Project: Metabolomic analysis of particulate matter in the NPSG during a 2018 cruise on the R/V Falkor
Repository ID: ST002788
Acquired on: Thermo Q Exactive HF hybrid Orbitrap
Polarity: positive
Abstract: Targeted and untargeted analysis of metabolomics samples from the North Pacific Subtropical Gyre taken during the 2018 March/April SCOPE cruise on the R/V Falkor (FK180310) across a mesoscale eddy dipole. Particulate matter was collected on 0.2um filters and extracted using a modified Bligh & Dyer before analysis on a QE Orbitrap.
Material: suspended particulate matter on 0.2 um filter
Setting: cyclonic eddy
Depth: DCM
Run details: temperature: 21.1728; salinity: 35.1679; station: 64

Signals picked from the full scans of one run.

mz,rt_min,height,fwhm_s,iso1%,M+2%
165.064,15.48,1.3e5,10,-,-
126.103,15.48,8.6e4,18,-,-
219.989,15.48,8.3e4,3,-,-
346.222,15.48,6.2e4,85,-,-
294.191,15.48,5.4e4,193,-,-
298.947,15.48,4.2e4,8,-,-
267.976,15.48,4.2e4,5,-,-
165.128,15.49,5.1e4,262,-,-
245.139,15.54,7.0e4,75,-,-
95.049,15.54,6.9e4,8,-,-
125.020,15.54,4.7e4,24,-,-
149.133,15.54,4.6e4,45,-,-
364.233,15.56,9.9e4,251,-,-
304.212,15.56,4.2e4,10,-,-
83.050,15.56,4.2e4,64,-,-
299.149,15.57,4.8e4,76,-,-
95.049,15.59,8.1e4,14,-,-
107.050,15.59,4.3e4,5,-,-
139.087,15.59,4.2e4,8,-,-
94.546,15.60,2.5e5,25,-,-
140.021,15.62,2.4e5,334,-,-
315.180,15.62,4.7e4,52,-,-
272.150,15.62,4.7e4,25,-,-
286.165,15.63,4.7e4,23,-,-
191.107,15.66,4.5e4,20,-,-
87.045,15.66,4.4e4,58,-,-
306.155,15.68,5.5e4,183,-,-
338.217,15.71,4.8e4,69,-,-
125.045,15.72,2.2e5,330,-,-
157.029,15.72,1.6e5,342,-,-
181.048,15.72,7.1e4,159,-,-
286.001,15.72,4.4e4,29,-,-
406.244,15.72,4.2e4,9,-,-
128.954,15.74,1.7e5,5,-,-
223.945,15.74,5.9e4,4,-,-
267.977,15.74,5.2e4,34,-,-
110.009,15.74,4.6e4,9,-,-
290.269,15.74,4.5e4,48,-,-
103.956,15.75,9.2e4,469,-,-
277.199,15.75,4.2e4,9,-,-
